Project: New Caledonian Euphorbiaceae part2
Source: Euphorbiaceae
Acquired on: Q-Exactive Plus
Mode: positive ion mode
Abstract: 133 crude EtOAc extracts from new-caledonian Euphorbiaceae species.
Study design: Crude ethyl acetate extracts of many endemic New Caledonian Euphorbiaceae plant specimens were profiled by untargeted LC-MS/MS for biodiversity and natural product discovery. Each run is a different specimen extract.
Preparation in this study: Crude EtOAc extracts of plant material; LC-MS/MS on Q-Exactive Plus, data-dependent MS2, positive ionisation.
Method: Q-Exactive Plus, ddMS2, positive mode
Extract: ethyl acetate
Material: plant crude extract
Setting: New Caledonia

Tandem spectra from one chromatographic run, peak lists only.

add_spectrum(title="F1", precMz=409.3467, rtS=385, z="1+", peaks=[(201.1639, 53), (187.1484, 56), (161.1326, 58), (135.1169, 64), (133.1014, 53), (121.1015, 81), (109.1016, 62), (107.0859, 64), (95.0860, 100), (85.0654, 63)])

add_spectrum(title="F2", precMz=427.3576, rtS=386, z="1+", peaks=[(177.1640, 69), (149.1325, 47), (147.1169, 46), (135.1170, 53), (123.1170, 68), (121.1015, 78), (109.1016, 65), (107.0858, 56), (95.0860, 100), (81.0704, 55)])

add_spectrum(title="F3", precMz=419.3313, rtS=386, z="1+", peaks=[(419.3300, 100), (199.1481, 48), (159.1169, 54), (145.1013, 46), (133.1013, 57), (121.1014, 48), (119.0857, 49), (109.1015, 52), (107.0859, 49), (95.0859, 66)])

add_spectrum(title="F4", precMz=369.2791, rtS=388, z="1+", peaks=[(369.2790, 61), (327.0782, 73), (189.1638, 76), (133.1013, 69), (121.1014, 85), (119.0858, 74), (109.1015, 60), (107.0859, 92), (95.0860, 100), (81.0704, 60)])

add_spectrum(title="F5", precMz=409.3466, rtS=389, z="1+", peaks=[(187.1481, 48), (161.1326, 50), (147.1168, 49), (135.1169, 60), (133.1013, 44), (121.1014, 66), (109.1015, 67), (107.0859, 62), (95.0860, 100), (81.0704, 58)])

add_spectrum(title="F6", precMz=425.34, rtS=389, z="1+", peaks=[(161.1326, 41), (147.1169, 47), (135.1170, 56), (133.1013, 52), (123.1170, 43), (121.1014, 73), (109.1016, 74), (107.0859, 60), (95.0860, 100), (81.0704, 62)])

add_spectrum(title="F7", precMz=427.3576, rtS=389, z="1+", peaks=[(149.1326, 36), (147.1169, 35), (135.1169, 54), (123.1171, 48), (121.1014, 65), (119.0857, 33), (109.1015, 69), (107.0859, 54), (95.0860, 100), (81.0704, 58)])

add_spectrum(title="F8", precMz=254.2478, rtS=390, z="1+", peaks=[(135.1168, 39), (121.1014, 31), (100.0761, 32), (97.1016, 72), (95.0859, 36), (83.0860, 100), (81.0704, 44), (71.0861, 33), (69.0705, 86), (57.0706, 55)])

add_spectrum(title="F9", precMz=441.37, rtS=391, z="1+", peaks=[(161.1327, 41), (147.1169, 44), (135.1169, 67), (133.1013, 41), (123.1170, 72), (121.1014, 66), (109.1015, 71), (107.0859, 63), (95.0860, 100), (81.0704, 63)])

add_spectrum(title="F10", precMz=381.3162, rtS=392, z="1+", peaks=[(189.1639, 66), (175.1484, 81), (161.1327, 100), (159.1171, 93), (135.1171, 76), (121.1015, 83), (109.1016, 79), (107.0860, 77), (95.0861, 100), (81.0705, 80)])

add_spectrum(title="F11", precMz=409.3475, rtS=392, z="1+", peaks=[(161.1328, 64), (147.1170, 64), (135.1171, 73), (133.1015, 55), (123.1172, 56), (121.1015, 78), (109.1017, 77), (107.0860, 62), (95.0861, 100), (85.0655, 71)])

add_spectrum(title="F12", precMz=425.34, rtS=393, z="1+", peaks=[(149.1327, 58), (147.1171, 49), (135.1171, 65), (133.1014, 48), (121.1016, 73), (119.0860, 56), (109.1017, 75), (107.0860, 62), (95.0861, 100), (81.0706, 57)])

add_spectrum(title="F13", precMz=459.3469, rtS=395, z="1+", peaks=[(353.2840, 100), (149.1325, 22), (135.1170, 27), (123.1171, 21), (121.1015, 30), (109.1014, 33), (107.0858, 29), (95.0860, 36), (81.0705, 24), (64.0844, 23)])

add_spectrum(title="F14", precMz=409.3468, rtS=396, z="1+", peaks=[(187.1482, 41), (161.1326, 44), (149.1326, 44), (147.1168, 44), (135.1169, 58), (121.1014, 69), (109.1015, 75), (107.0859, 54), (95.0860, 100), (81.0704, 53)])

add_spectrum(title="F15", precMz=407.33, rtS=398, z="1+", peaks=[(407.3299, 55), (149.1327, 52), (147.1170, 47), (135.1171, 57), (121.1016, 73), (119.0859, 47), (109.1017, 82), (107.0860, 60), (95.0861, 100), (81.0705, 65)])

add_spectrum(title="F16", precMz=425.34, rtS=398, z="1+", peaks=[(149.1329, 32), (135.1172, 50), (133.1015, 33), (123.1172, 64), (121.1016, 72), (109.1017, 84), (107.0861, 54), (95.0861, 100), (81.0705, 52), (69.0707, 45)])

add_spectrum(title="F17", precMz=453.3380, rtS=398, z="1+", peaks=[(435.3268, 66), (147.1170, 85), (135.1169, 77), (133.1013, 70), (121.1014, 96), (109.1015, 91), (107.0859, 90), (95.0859, 100), (81.0704, 77), (64.0467, 80)])

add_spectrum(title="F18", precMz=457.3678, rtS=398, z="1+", peaks=[(301.2165, 36), (255.2110, 43), (227.1794, 81), (217.1952, 82), (189.1640, 46), (187.1482, 58), (123.1171, 100), (109.1016, 37), (95.0860, 39), (81.0705, 39)])

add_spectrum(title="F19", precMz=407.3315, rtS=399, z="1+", peaks=[(149.1326, 38), (135.1170, 50), (133.1013, 40), (123.1171, 37), (121.1014, 61), (119.0858, 41), (109.1015, 76), (107.0859, 58), (95.0860, 100), (81.0705, 49)])

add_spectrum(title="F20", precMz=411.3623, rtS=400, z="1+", peaks=[(189.1637, 43), (147.1169, 45), (135.1168, 60), (133.1013, 47), (123.1170, 48), (121.1014, 58), (109.1015, 69), (107.0858, 58), (95.0859, 100), (81.0704, 60)])

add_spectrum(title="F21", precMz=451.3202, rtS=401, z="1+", peaks=[(451.3207, 59), (233.1533, 76), (217.1585, 100), (189.1636, 26), (187.1479, 28), (175.1479, 53), (119.0856, 34), (109.1014, 25), (105.0701, 40), (95.0858, 26)])

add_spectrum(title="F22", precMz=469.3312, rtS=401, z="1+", peaks=[(234.1568, 33), (233.1535, 100), (217.1585, 55), (189.1638, 49), (187.1480, 32), (175.1480, 45), (121.1013, 37), (119.0857, 54), (109.1015, 40), (95.0859, 84)])

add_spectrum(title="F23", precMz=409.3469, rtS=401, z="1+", peaks=[(163.1479, 51), (149.1324, 53), (147.1167, 45), (135.1168, 60), (133.1012, 45), (121.1013, 65), (109.1014, 83), (107.0858, 63), (95.0859, 100), (81.0704, 59)])

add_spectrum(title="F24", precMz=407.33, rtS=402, peaks=[(187.1481, 43), (147.1169, 48), (135.1170, 54), (133.1013, 46), (123.1171, 50), (121.1015, 73), (109.1015, 72), (107.0859, 67), (95.0860, 100), (81.0705, 53)])

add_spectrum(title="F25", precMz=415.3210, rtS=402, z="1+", peaks=[(191.1431, 92), (177.1275, 56), (173.1326, 75), (149.1327, 63), (147.1169, 58), (135.1170, 82), (121.1015, 68), (109.1016, 60), (107.0859, 60), (95.0860, 100)])

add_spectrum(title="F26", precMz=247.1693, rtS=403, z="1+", peaks=[(202.1674, 13), (201.1638, 100), (177.0911, 33), (173.1326, 15), (159.1168, 31), (145.1012, 25), (133.1013, 50), (119.0857, 33), (107.0859, 22), (95.0860, 17)])

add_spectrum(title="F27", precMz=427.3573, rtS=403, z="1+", peaks=[(135.1169, 39), (133.1013, 34), (123.1169, 37), (121.1013, 54), (119.0857, 36), (109.1015, 57), (107.0859, 52), (95.0859, 100), (81.0704, 59), (69.0705, 34)])

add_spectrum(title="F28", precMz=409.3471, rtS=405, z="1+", peaks=[(161.1324, 40), (149.1324, 39), (147.1168, 36), (135.1168, 44), (121.1013, 53), (119.0857, 37), (109.1015, 59), (107.0859, 53), (95.0859, 100), (81.0704, 51)])

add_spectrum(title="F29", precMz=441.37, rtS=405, peaks=[(149.1327, 48), (147.1167, 49), (135.1169, 62), (133.1012, 46), (123.1169, 94), (121.1013, 60), (109.1015, 65), (107.0858, 53), (95.0860, 100), (81.0704, 64)])

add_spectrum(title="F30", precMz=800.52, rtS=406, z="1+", peaks=[(800.5224, 28), (440.2705, 19), (439.2672, 48), (385.2458, 4), (384.2443, 37), (383.2409, 100), (287.2225, 6), (205.1951, 4), (95.0862, 5), (81.0706, 4)])

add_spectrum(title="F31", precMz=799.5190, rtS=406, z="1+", peaks=[(799.5194, 65), (440.2722, 6), (439.2675, 50), (384.2440, 10), (383.2410, 100), (287.2238, 5), (223.2066, 3), (95.0863, 4), (64.0489, 7), (64.0451, 4)])

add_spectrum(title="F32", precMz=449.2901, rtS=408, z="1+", peaks=[(178.0581, 17), (177.0547, 100), (146.0318, 6), (145.0285, 43), (117.0336, 4), (89.0601, 2)])

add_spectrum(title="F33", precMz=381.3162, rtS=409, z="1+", peaks=[(175.1484, 49), (163.1483, 47), (161.1328, 61), (135.1170, 56), (133.1014, 56), (121.1016, 71), (109.1016, 75), (107.0860, 69), (95.0861, 100), (81.0705, 81)])

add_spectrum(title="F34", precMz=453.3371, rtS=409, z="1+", peaks=[(203.1436, 44), (189.1641, 100), (175.1484, 69), (147.1172, 32), (135.1171, 52), (121.1016, 36), (119.0860, 45), (109.1016, 40), (107.0860, 47), (95.0860, 48)])

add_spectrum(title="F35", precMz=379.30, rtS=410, peaks=[(379.2994, 57), (227.1795, 38), (161.1326, 48), (159.1169, 100), (157.1012, 35), (147.1169, 32), (133.1013, 36), (121.1014, 41), (95.0860, 30), (81.0705, 27)])

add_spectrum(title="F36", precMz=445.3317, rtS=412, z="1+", peaks=[(149.1326, 49), (147.1170, 54), (135.1169, 53), (133.1016, 49), (123.1172, 45), (121.1015, 100), (109.1016, 58), (107.0858, 55), (95.0860, 69), (85.0653, 69)])

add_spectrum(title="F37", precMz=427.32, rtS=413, peaks=[(135.1171, 52), (121.1015, 64), (109.1015, 69), (97.1017, 58), (95.0860, 100), (83.0861, 70), (81.0705, 80), (71.0862, 56), (69.0705, 69), (57.0707, 75)])

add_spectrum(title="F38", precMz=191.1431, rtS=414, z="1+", peaks=[(191.1432, 61), (173.1326, 36), (149.1326, 65), (149.0964, 11), (147.1169, 100), (135.1170, 15), (133.1013, 32), (131.0857, 12), (121.1014, 31), (107.0859, 37)])

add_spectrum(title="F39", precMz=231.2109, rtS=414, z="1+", peaks=[(231.2110, 100), (175.1483, 64), (161.1326, 61), (135.1170, 51), (123.1171, 52), (121.1014, 69), (109.1015, 71), (107.0859, 48), (95.0860, 63), (81.0704, 48)])

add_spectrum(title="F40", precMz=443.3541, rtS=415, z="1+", peaks=[(149.1328, 70), (147.1172, 97), (135.1173, 74), (133.1015, 65), (123.1173, 58), (121.1016, 87), (109.1018, 96), (107.0861, 74), (95.0862, 100), (81.0706, 60)])

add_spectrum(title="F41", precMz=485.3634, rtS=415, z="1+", peaks=[(425.3417, 100), (365.3207, 81), (323.2736, 51), (247.1694, 48), (233.1540, 66), (123.1171, 70), (121.1015, 50), (109.1017, 94), (95.0861, 76), (81.0706, 58)])

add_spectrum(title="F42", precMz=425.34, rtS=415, peaks=[(149.1328, 27), (147.1171, 26), (137.1328, 67), (135.1171, 36), (123.1172, 37), (121.1016, 33), (109.1016, 51), (107.0860, 32), (95.0861, 100), (81.0705, 68)])

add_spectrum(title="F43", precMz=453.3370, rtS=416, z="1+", peaks=[(453.3355, 100), (189.1636, 14), (175.1481, 11), (147.1170, 12), (135.1170, 14), (121.1015, 17), (119.0859, 11), (109.1016, 15), (107.0861, 18), (95.0861, 23)])

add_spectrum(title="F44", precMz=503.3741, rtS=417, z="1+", peaks=[(189.1641, 47), (187.1486, 21), (175.1484, 32), (161.1328, 18), (123.1172, 25), (121.1018, 42), (109.1017, 48), (107.0861, 30), (95.0861, 100), (81.0705, 35)])

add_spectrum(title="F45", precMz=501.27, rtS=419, peaks=[(353.1997, 44), (213.0430, 42), (203.0221, 51), (199.0270, 55), (195.0687, 47), (189.0063, 100), (185.0115, 67), (181.0528, 48), (174.9908, 33), (173.0116, 31)])

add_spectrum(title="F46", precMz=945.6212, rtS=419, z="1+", peaks=[(483.2633, 30), (453.2523, 16), (435.2421, 14), (427.2371, 17), (353.1999, 100), (351.1838, 14), (311.1526, 16), (297.1364, 14), (195.0685, 16), (189.0064, 18)])

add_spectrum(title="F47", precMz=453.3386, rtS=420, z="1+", peaks=[(201.1648, 100), (187.1492, 65), (175.1490, 75), (149.1332, 89), (133.1019, 64), (121.1020, 91), (119.0864, 63), (109.1020, 95), (107.0864, 95), (95.0865, 89)])

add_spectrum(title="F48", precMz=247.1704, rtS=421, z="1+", peaks=[(201.1647, 100), (177.0918, 37), (173.1333, 17), (159.1175, 32), (145.1018, 28), (133.1019, 50), (119.0863, 34), (107.0864, 21), (105.0706, 14), (95.0864, 17)])

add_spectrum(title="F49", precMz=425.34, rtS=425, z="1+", peaks=[(147.1168, 33), (137.1324, 36), (135.1168, 53), (133.1012, 35), (123.1169, 49), (121.1013, 49), (109.1014, 70), (107.0858, 45), (95.0859, 100), (81.0704, 58)])

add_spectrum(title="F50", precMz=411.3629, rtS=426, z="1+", peaks=[(149.1326, 47), (147.1170, 41), (135.1170, 71), (133.1013, 39), (123.1171, 43), (121.1015, 63), (109.1016, 78), (107.0859, 56), (95.0860, 100), (81.0704, 56)])

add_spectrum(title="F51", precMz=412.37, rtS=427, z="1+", peaks=[(149.1325, 36), (147.1170, 35), (135.1170, 61), (133.1013, 37), (123.1171, 46), (121.1014, 61), (109.1015, 69), (107.0859, 49), (95.0860, 100), (81.0704, 55)])

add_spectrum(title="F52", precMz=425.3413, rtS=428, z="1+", peaks=[(149.1324, 44), (147.1167, 50), (135.1170, 49), (133.1012, 51), (123.1169, 55), (121.1012, 70), (109.1014, 84), (107.0858, 57), (95.0859, 100), (81.0704, 55)])

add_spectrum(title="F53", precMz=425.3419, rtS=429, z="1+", peaks=[(175.1481, 56), (161.1326, 67), (147.1169, 59), (135.1169, 75), (133.1013, 66), (123.1171, 56), (121.1014, 71), (109.1015, 67), (107.0859, 67), (95.0860, 100)])

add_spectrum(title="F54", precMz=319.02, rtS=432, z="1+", peaks=[(234.0061, 12), (229.0007, 6), (224.9694, 4), (211.9937, 5), (210.9902, 100), (192.9793, 10), (182.9951, 6), (135.0442, 3), (118.0416, 4), (95.0859, 3)])

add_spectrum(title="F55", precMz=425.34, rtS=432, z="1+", peaks=[(161.1328, 48), (147.1171, 45), (135.1171, 53), (133.1014, 52), (123.1171, 51), (121.1015, 68), (109.1017, 79), (107.0859, 51), (95.0860, 100), (81.0704, 62)])

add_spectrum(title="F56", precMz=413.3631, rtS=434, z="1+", peaks=[(135.1169, 43), (109.1014, 44), (97.1016, 74), (95.0859, 89), (83.0860, 86), (81.0704, 73), (71.0861, 51), (69.0705, 100), (57.0706, 70), (55.0550, 44)])

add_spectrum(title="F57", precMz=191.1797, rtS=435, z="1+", peaks=[(191.1795, 97), (149.1323, 26), (135.1169, 90), (121.1014, 100), (109.1015, 59), (107.0859, 66), (95.0860, 89), (93.0703, 38), (81.0704, 23), (69.0705, 43)])

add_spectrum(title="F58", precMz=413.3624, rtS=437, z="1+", peaks=[(97.1017, 60), (95.0861, 44), (85.1018, 33), (83.0862, 81), (81.0705, 42), (71.0862, 55), (69.0706, 100), (57.0707, 91), (57.0343, 34), (55.0550, 47)])

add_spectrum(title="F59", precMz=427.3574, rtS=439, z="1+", peaks=[(367.3362, 47), (137.1327, 44), (135.1169, 58), (123.1170, 72), (121.1013, 72), (109.1015, 79), (107.0858, 50), (95.0859, 100), (81.0704, 67), (69.0705, 43)])

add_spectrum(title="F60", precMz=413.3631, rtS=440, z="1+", peaks=[(109.1015, 34), (97.1017, 62), (95.0861, 60), (83.0861, 89), (81.0705, 58), (71.0863, 65), (69.0706, 100), (57.0707, 95), (57.0343, 37), (55.0550, 48)])

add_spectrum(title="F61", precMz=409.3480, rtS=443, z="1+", peaks=[(203.1799, 79), (187.1485, 42), (175.1484, 43), (163.1485, 42), (149.1328, 45), (121.1016, 56), (109.1017, 63), (107.0861, 57), (95.0861, 100), (81.0706, 44)])

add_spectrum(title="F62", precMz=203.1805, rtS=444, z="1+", peaks=[(203.1799, 100), (161.1328, 23), (147.1171, 55), (133.1015, 42), (121.1016, 28), (119.0859, 24), (109.1017, 29), (107.0861, 26), (105.0703, 18), (95.0861, 45)])

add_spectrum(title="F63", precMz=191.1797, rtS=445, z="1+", peaks=[(191.1797, 100), (149.1327, 14), (135.1170, 59), (121.1015, 68), (109.1016, 30), (107.0860, 35), (95.0861, 62), (93.0704, 20), (81.0705, 12), (69.0706, 23)])

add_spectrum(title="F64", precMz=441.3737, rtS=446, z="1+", peaks=[(177.1638, 28), (149.1325, 27), (137.1326, 81), (135.1170, 29), (123.1169, 30), (121.1014, 46), (109.1015, 54), (107.0860, 31), (95.0860, 100), (81.0704, 67)])

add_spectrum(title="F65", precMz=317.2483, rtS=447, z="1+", peaks=[(201.1641, 14), (187.1486, 13), (145.1015, 19), (109.1017, 13), (107.0861, 12), (105.0704, 12), (95.0862, 12), (83.0862, 21), (69.0706, 100), (57.0707, 17)])

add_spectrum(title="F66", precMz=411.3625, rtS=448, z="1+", peaks=[(175.1481, 34), (161.1324, 38), (149.1325, 35), (135.1168, 51), (121.1013, 44), (109.1015, 62), (107.0859, 41), (95.0859, 100), (81.0704, 47), (69.0705, 38)])

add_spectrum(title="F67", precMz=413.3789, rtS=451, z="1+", peaks=[(159.1167, 75), (133.1012, 56), (121.1014, 55), (109.1014, 83), (107.0858, 57), (95.0859, 100), (83.0861, 57), (81.0704, 87), (69.0705, 69), (57.0706, 69)])

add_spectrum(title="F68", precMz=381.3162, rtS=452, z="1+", peaks=[(381.3154, 62), (175.1485, 71), (161.1328, 76), (135.1171, 65), (133.1015, 64), (121.1016, 81), (109.1017, 72), (107.0860, 72), (95.0861, 100), (81.0705, 82)])

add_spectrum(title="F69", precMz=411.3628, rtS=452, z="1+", peaks=[(189.1638, 42), (163.1481, 31), (161.1325, 29), (135.1169, 26), (121.1014, 40), (119.0858, 36), (109.1015, 49), (107.0859, 42), (95.0860, 100), (81.0704, 57)])

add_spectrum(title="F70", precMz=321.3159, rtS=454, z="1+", peaks=[(121.1015, 35), (109.1016, 51), (97.1017, 67), (95.0860, 72), (83.0861, 80), (81.0705, 66), (69.0706, 100), (67.0550, 36), (57.0707, 45), (55.0550, 36)])

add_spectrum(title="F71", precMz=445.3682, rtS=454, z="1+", peaks=[(205.1230, 8), (165.0912, 100), (149.0961, 8), (109.1015, 9), (97.1017, 11), (95.0860, 13), (83.0860, 19), (81.0704, 11), (69.0706, 26), (57.0706, 12)])

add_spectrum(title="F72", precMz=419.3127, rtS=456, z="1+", peaks=[(419.3147, 100), (187.1494, 17), (159.1174, 18), (147.1169, 21), (133.1013, 20), (121.1015, 22), (119.0860, 17), (107.0860, 27), (95.0860, 40), (81.0705, 17)])

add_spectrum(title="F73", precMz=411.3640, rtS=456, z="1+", peaks=[(189.1636, 34), (135.1168, 29), (123.1168, 36), (121.1012, 36), (109.1013, 54), (107.0858, 36), (95.0858, 100), (83.0859, 33), (81.0703, 63), (69.0704, 40)])

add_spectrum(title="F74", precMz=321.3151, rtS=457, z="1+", peaks=[(121.1014, 33), (109.1015, 46), (97.1016, 68), (95.0859, 76), (83.0860, 78), (81.0704, 68), (69.0705, 100), (67.0549, 34), (57.0706, 45), (55.0550, 37)])

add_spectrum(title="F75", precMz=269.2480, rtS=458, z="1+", peaks=[(135.1171, 43), (121.1017, 49), (107.0861, 37), (97.1018, 64), (95.0861, 65), (83.0862, 84), (81.0706, 58), (71.0863, 73), (69.0706, 100), (57.0707, 92)])

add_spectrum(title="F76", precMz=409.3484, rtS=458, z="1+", peaks=[(149.1330, 68), (147.1173, 42), (135.1174, 85), (133.1017, 41), (123.1174, 78), (121.1018, 93), (109.1018, 79), (107.0862, 55), (95.0863, 100), (81.0707, 50)])

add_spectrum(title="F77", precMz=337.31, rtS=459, peaks=[(123.1173, 24), (109.1017, 53), (97.1018, 44), (95.0862, 100), (83.0862, 58), (81.0706, 72), (69.0707, 63), (67.0550, 36), (57.0708, 29), (55.0551, 29)])

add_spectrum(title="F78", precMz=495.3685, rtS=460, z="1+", peaks=[(133.0864, 19), (125.0958, 18), (109.1015, 34), (95.0861, 32), (89.0601, 100), (85.1016, 20), (83.0862, 26), (81.0705, 37), (69.0705, 27), (57.0706, 34)])

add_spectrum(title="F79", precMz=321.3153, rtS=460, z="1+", peaks=[(121.1014, 33), (109.1016, 47), (97.1016, 67), (95.0860, 71), (83.0861, 74), (81.0704, 63), (69.0705, 100), (67.0549, 35), (57.0706, 37), (55.0550, 35)])

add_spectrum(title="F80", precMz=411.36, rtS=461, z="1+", peaks=[(149.1326, 45), (135.1169, 62), (133.1013, 37), (123.1170, 59), (121.1014, 77), (109.1015, 81), (107.0859, 55), (95.0859, 100), (81.0704, 52), (69.0705, 31)])

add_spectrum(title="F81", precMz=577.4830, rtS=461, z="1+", peaks=[(135.1167, 30), (121.1013, 45), (109.1015, 51), (107.0857, 32), (95.0858, 100), (93.0703, 32), (83.0859, 31), (81.0703, 80), (69.0705, 37), (67.0548, 52)])

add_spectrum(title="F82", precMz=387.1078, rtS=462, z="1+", peaks=[(309.0745, 24), (293.0804, 64), (281.0802, 16), (275.0698, 21), (263.0696, 20), (247.0754, 22), (215.0337, 41), (181.0493, 39), (167.0702, 100), (107.0494, 47)])

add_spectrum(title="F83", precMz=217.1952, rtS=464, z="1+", peaks=[(217.1951, 100), (161.1325, 57), (147.1169, 36), (123.1170, 51), (121.1014, 53), (119.0857, 25), (109.1015, 94), (107.0859, 43), (95.0860, 77), (81.0704, 25)])

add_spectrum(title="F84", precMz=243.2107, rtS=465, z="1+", peaks=[(243.2107, 100), (228.1873, 7), (201.1637, 9), (200.1558, 7), (187.1481, 33), (185.1326, 9), (173.1325, 26), (159.1167, 8), (145.1012, 7), (95.0859, 7)])

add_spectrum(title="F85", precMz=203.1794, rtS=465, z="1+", peaks=[(203.1796, 100), (161.1326, 25), (147.1169, 54), (133.1013, 45), (119.0858, 30), (109.1015, 36), (107.0859, 31), (105.0702, 20), (95.0860, 53), (81.0704, 20)])

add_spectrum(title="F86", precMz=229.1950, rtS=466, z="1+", peaks=[(229.1951, 100), (201.1637, 11), (187.1482, 10), (173.1325, 28), (159.1168, 25), (147.1169, 7), (145.1012, 9), (121.1014, 8), (119.0858, 8), (95.0860, 7)])

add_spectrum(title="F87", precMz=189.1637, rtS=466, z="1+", peaks=[(189.1638, 100), (161.1324, 10), (147.1168, 35), (133.1013, 47), (119.0858, 38), (107.0859, 11), (105.0702, 13), (95.0860, 17), (81.0704, 9), (69.0705, 9)])

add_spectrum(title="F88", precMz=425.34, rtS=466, peaks=[(189.1639, 46), (175.1481, 47), (149.1326, 50), (135.1169, 58), (123.1170, 67), (121.1014, 75), (109.1015, 89), (107.0859, 49), (95.0860, 100), (81.0704, 58)])

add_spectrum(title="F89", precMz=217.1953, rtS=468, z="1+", peaks=[(217.1953, 100), (161.1327, 51), (147.1169, 37), (123.1171, 47), (121.1015, 56), (119.0859, 27), (109.1016, 96), (107.0860, 46), (95.0860, 73), (81.0705, 27)])

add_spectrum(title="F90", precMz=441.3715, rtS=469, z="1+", peaks=[(175.1481, 71), (123.1170, 56), (121.1013, 79), (109.1015, 81), (107.0859, 55), (95.0859, 100), (83.0860, 48), (81.0704, 62), (69.0705, 59), (57.0706, 49)])

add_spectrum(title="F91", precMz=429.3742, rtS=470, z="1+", peaks=[(311.2952, 60), (191.1801, 60), (149.1330, 44), (135.1172, 50), (121.1018, 44), (109.1018, 67), (109.0655, 49), (97.0655, 54), (95.0862, 100), (81.0706, 44)])

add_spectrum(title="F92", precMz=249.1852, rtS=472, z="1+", peaks=[(249.1847, 10), (204.1829, 11), (203.1795, 100), (161.1325, 16), (147.1169, 32), (133.1012, 12), (119.0857, 9), (109.1015, 14), (95.0860, 23), (81.0704, 9)])

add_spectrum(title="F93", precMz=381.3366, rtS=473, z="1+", peaks=[(121.1014, 48), (109.1015, 50), (97.1016, 50), (95.0860, 100), (83.0861, 69), (81.0704, 99), (71.0862, 54), (69.0705, 71), (67.0549, 60), (57.0706, 80)])

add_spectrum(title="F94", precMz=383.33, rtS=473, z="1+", peaks=[(163.1481, 45), (135.1169, 49), (121.1013, 57), (109.1014, 68), (97.1016, 45), (95.0859, 100), (83.0860, 57), (81.0704, 81), (69.0705, 66), (57.0706, 47)])

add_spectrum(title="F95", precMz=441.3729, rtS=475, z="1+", peaks=[(135.1170, 49), (121.1015, 54), (109.1015, 77), (97.1017, 61), (95.0860, 83), (83.0861, 87), (81.0705, 68), (71.0862, 65), (69.0706, 97), (57.0707, 100)])

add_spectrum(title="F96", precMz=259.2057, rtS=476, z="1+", peaks=[(259.2059, 100), (241.1950, 57), (189.1275, 71), (173.1326, 65), (135.1170, 32), (133.1014, 37), (121.1015, 41), (109.1015, 40), (107.0859, 39), (95.0860, 40)])

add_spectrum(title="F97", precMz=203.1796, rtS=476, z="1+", peaks=[(203.1797, 100), (161.1327, 22), (147.1170, 52), (133.1014, 33), (119.0859, 29), (109.1016, 33), (107.0860, 33), (105.0703, 18), (95.0860, 55), (81.0705, 22)])

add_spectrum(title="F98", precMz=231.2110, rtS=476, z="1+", peaks=[(231.2109, 100), (175.1484, 63), (161.1327, 54), (147.1170, 52), (145.1014, 45), (123.1171, 51), (121.1015, 46), (109.1016, 66), (107.0860, 44), (95.0861, 59)])

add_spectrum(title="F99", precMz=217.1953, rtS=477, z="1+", peaks=[(217.1953, 100), (161.1327, 69), (147.1171, 51), (133.1014, 48), (121.1015, 47), (119.0859, 35), (109.1016, 70), (107.0860, 41), (95.0860, 59), (81.0705, 27)])

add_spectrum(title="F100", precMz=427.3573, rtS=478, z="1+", peaks=[(177.1637, 51), (149.1323, 33), (135.1168, 43), (133.1011, 34), (121.1012, 68), (109.1013, 82), (107.0857, 51), (95.0858, 100), (85.0651, 35), (81.0703, 47)])

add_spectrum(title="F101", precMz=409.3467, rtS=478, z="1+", peaks=[(189.1635, 46), (147.1165, 35), (135.1165, 35), (133.1011, 39), (123.1168, 32), (121.1012, 57), (109.1013, 67), (107.0857, 45), (95.0858, 100), (81.0703, 47)])

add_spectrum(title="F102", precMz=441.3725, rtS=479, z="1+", peaks=[(135.1168, 58), (121.1012, 74), (109.1014, 81), (107.0858, 60), (97.1015, 51), (95.0859, 100), (83.0860, 58), (81.0704, 80), (69.0704, 71), (57.0706, 65)])

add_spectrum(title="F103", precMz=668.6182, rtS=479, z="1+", peaks=[(312.2974, 10), (311.2940, 96), (284.2661, 10), (283.2627, 100), (95.0859, 3), (85.1016, 3), (83.0860, 3), (81.0704, 3), (71.0860, 4), (57.0704, 5)])

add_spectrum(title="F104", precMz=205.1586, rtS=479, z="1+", peaks=[(205.1586, 10), (187.1480, 10), (145.1010, 15), (134.1044, 9), (133.1011, 100), (121.1013, 14), (119.0856, 8), (113.9638, 23), (107.0857, 10), (105.0701, 34)])

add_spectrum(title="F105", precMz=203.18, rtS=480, peaks=[(203.1791, 100), (161.1321, 18), (147.1166, 56), (133.1010, 27), (121.1012, 18), (119.0855, 18), (109.1013, 41), (107.0857, 43), (95.0858, 62), (81.0703, 28)])

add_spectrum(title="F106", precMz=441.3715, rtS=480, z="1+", peaks=[(135.1167, 48), (133.1007, 37), (121.1011, 61), (109.1013, 85), (107.0856, 59), (95.0858, 100), (83.0858, 51), (81.0703, 65), (69.0704, 60), (57.0705, 54)])

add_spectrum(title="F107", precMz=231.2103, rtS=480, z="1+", peaks=[(231.2104, 100), (175.1479, 26), (161.1324, 25), (147.1167, 55), (135.1168, 44), (123.1169, 42), (121.1013, 36), (109.1014, 35), (107.0858, 24), (95.0859, 49)])

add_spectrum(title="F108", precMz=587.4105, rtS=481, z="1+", peaks=[(189.1639, 32), (175.1484, 19), (163.0391, 100), (135.1169, 20), (123.1170, 22), (121.1015, 31), (109.1016, 38), (107.0860, 24), (95.0860, 39), (81.0705, 20)])

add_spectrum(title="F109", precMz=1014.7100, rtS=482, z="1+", peaks=[(1014.7046, 100), (1013.7013, 92)])

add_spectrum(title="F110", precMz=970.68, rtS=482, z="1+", peaks=[(970.6777, 100), (969.6743, 96)])

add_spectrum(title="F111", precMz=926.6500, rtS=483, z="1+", peaks=[(926.6484, 100), (925.6450, 96)])

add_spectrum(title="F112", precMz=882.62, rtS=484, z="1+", peaks=[(882.6211, 96), (881.6180, 100)])

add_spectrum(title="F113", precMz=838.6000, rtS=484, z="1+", peaks=[(838.5975, 90), (837.5941, 100)])

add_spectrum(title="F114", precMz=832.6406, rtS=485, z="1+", peaks=[(133.0868, 21), (97.1022, 5), (90.0639, 5), (89.0607, 100), (87.0451, 12), (85.1022, 20), (83.0866, 4), (73.0658, 10), (71.0866, 27), (69.0709, 5)])

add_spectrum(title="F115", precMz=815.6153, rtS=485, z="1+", peaks=[(133.0870, 20), (117.0921, 6), (89.0609, 100), (87.0453, 13), (85.1023, 19), (83.0867, 5), (73.0660, 11), (71.0867, 29), (69.0711, 5), (57.0711, 30)])

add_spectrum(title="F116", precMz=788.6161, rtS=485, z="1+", peaks=[(184.0748, 10), (133.0871, 23), (117.0922, 5), (89.0609, 100), (87.0452, 11), (85.1024, 20), (73.0660, 10), (71.0867, 28), (69.0711, 5), (57.0711, 32)])

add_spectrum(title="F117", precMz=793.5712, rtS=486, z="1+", peaks=[(793.5660, 100), (95.0863, 1), (81.0706, 1)])

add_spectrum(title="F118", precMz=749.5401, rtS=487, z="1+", peaks=[(749.5388, 100)])
